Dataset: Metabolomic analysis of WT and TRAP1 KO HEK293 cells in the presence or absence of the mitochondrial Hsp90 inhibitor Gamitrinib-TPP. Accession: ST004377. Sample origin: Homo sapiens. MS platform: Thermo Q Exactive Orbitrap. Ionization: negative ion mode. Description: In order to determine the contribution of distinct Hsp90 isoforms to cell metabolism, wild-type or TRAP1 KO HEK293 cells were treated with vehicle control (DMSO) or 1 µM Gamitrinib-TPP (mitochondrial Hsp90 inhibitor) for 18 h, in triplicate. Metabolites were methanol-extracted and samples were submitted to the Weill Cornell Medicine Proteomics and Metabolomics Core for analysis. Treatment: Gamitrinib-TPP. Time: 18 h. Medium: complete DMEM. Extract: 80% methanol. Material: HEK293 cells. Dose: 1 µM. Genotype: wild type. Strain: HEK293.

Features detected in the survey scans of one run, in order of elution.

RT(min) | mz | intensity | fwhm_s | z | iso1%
20.82 | 165.986 | 7.2e4 | 10 | - | -
20.82 | 88.004 | 7.0e4 | 7 | - | -
20.82 | 87.009 | 6.9e4 | 7 | - | -
20.82 | 89.025 | 6.4e4 | 8 | - | -
20.82 | 88.988 | 6.1e4 | 7 | - | -
20.82 | 116.035 | 5.6e4 | 7 | - | -
20.82 | 84.009 | 5.4e4 | 5 | - | -
20.82 | 132.030 | 4.8e4 | 11 | - | -
20.82 | 99.020 | 4.6e4 | 7 | - | -
20.82 | 111.020 | 4.3e4 | 12 | - | -
20.82 | 103.999 | 4.2e4 | 7 | - | -
20.82 | 100.004 | 4.0e4 | 5 | - | -
20.82 | 90.020 | 3.9e4 | 15 | 1 | 4
20.82 | 86.025 | 3.7e4 | 5 | - | -
20.82 | 112.004 | 3.7e4 | 12 | - | -
20.82 | 126.965 | 3.7e4 | 7 | - | -
20.82 | 113.036 | 3.5e4 | 12 | - | -
20.82 | 118.999 | 3.5e4 | 7 | - | -
20.82 | 349.979 | 3.4e4 | 11 | - | -
20.82 | 196.984 | 3.4e4 | 10 | - | -
20.82 | 130.015 | 3.2e4 | 8 | - | -
20.82 | 118.015 | 3.2e4 | 7 | - | -
20.82 | 97.041 | 3.1e4 | 7 | - | -
20.82 | 74.025 | 3.0e4 | 7 | - | -
20.82 | 112.986 | 2.9e4 | 7 | - | -
20.82 | 145.963 | 2.8e4 | 8 | - | -
20.82 | 112.999 | 2.5e4 | 12 | - | -
20.82 | 156.031 | 2.4e4 | 11 | - | -
20.82 | 227.015 | 2.3e4 | 14 | - | -
20.82 | 313.079 | 2.3e4 | 11 | 1 | 20
20.89 | 166.994 | 1.1e5 | 5 | - | -
20.89 | 168.989 | 7.6e4 | 7 | - | -
20.89 | 137.036 | 5.0e4 | 11 | - | -
20.89 | 125.036 | 4.7e4 | 5 | - | -
20.89 | 173.958 | 4.1e4 | 8 | - | -
20.89 | 216.929 | 4.0e4 | 7 | - | -
20.89 | 109.041 | 3.6e4 | 11 | - | -
20.89 | 155.046 | 3.1e4 | 11 | - | -
20.89 | 141.031 | 3.1e4 | 11 | - | -
20.89 | 136.052 | 3.0e4 | 5 | - | -
20.89 | 134.036 | 2.9e4 | 7 | - | -
20.89 | 174.955 | 2.6e4 | 8 | - | -
20.89 | 134.973 | 2.6e4 | 8 | - | -
20.89 | 152.047 | 2.5e4 | 5 | - | -
20.89 | 139.052 | 2.3e4 | 11 | - | -
20.91 | 98.025 | 3.1e5 | 5 | - | -
20.91 | 103.004 | 1.2e5 | 10 | - | -
20.91 | 174.947 | 9.7e4 | 8 | - | -
20.91 | 128.036 | 8.1e4 | 14 | 1 | 8
20.91 | 85.004 | 7.5e4 | 11 | 1 | 2
20.91 | 99.020 | 4.8e4 | 8 | - | -
20.91 | 154.948 | 3.6e4 | 8 | - | -
20.91 | 254.961 | 3.2e4 | 7 | - | -
20.91 | 194.947 | 3.1e4 | 8 | - | -
20.93 | 194.906 | 1.9e5 | 7 | - | -
20.93 | 232.925 | 6.6e4 | 8 | - | -
20.93 | 232.979 | 6.2e4 | 8 | - | -
20.93 | 272.884 | 3.7e4 | 5 | - | -
20.93 | 235.954 | 3.4e4 | 7 | - | -
20.93 | 195.906 | 2.8e4 | 11 | - | -
20.93 | 310.903 | 2.4e4 | 7 | - | -
21.05 | 117.020 | 2.6e5 | 5 | - | -
21.05 | 133.014 | 2.6e5 | 5 | - | -
21.05 | 141.017 | 1.5e5 | 4 | 1 | 5
21.05 | 155.002 | 1.5e5 | 5 | - | -
21.05 | 242.986 | 1.2e5 | 5 | - | -
21.05 | 96.970 | 1.1e5 | 5 | - | -
21.05 | 114.020 | 9.7e4 | 5 | - | -
21.05 | 119.035 | 8.8e4 | 5 | - | -
21.05 | 96.009 | 5.1e4 | 5 | - | -
21.05 | 111.020 | 4.5e4 | 5 | - | -
21.05 | 116.035 | 3.8e4 | 5 | - | -
21.05 | 166.994 | 3.7e4 | 5 | - | -
21.05 | 86.025 | 3.4e4 | 14 | - | -
21.05 | 106.041 | 3.2e4 | 10 | - | -
21.05 | 149.009 | 2.7e4 | 12 | - | -
21.05 | 313.079 | 2.4e4 | 5 | - | -
21.19 | 133.014 | 1.7e5 | 10 | - | -
21.19 | 89.025 | 5.6e4 | 7 | - | -
21.19 | 112.999 | 2.4e4 | 7 | - | -
21.21 | 172.958 | 3.2e5 | 4 | - | -
21.21 | 116.929 | 1.3e5 | 14 | - | -
21.21 | 146.966 | 5.9e4 | 10 | - | -
21.21 | 125.036 | 5.1e4 | 4 | - | -
21.21 | 201.026 | 4.8e4 | 14 | - | -
21.21 | 216.929 | 3.9e4 | 16 | - | -
21.21 | 176.984 | 3.9e4 | 14 | - | -
21.21 | 141.031 | 3.8e4 | 8 | - | -
21.21 | 181.948 | 2.7e4 | 14 | - | -
21.21 | 153.031 | 2.3e4 | 11 | - | -
21.23 | 242.985 | 3.0e5 | 19 | 1 | 7
21.23 | 119.035 | 2.5e5 | 10 | 1 | 6
21.23 | 75.009 | 2.1e5 | 8 | - | -
21.23 | 114.020 | 8.5e4 | 11 | 1 | 6
21.23 | 97.041 | 8.0e4 | 8 | - | -
21.23 | 85.004 | 7.7e4 | 7 | - | -
21.23 | 102.020 | 7.4e4 | 8 | - | -
21.23 | 113.036 | 6.3e4 | 10 | - | -
21.23 | 111.020 | 5.7e4 | 7 | - | -
21.23 | 95.025 | 5.3e4 | 14 | - | -
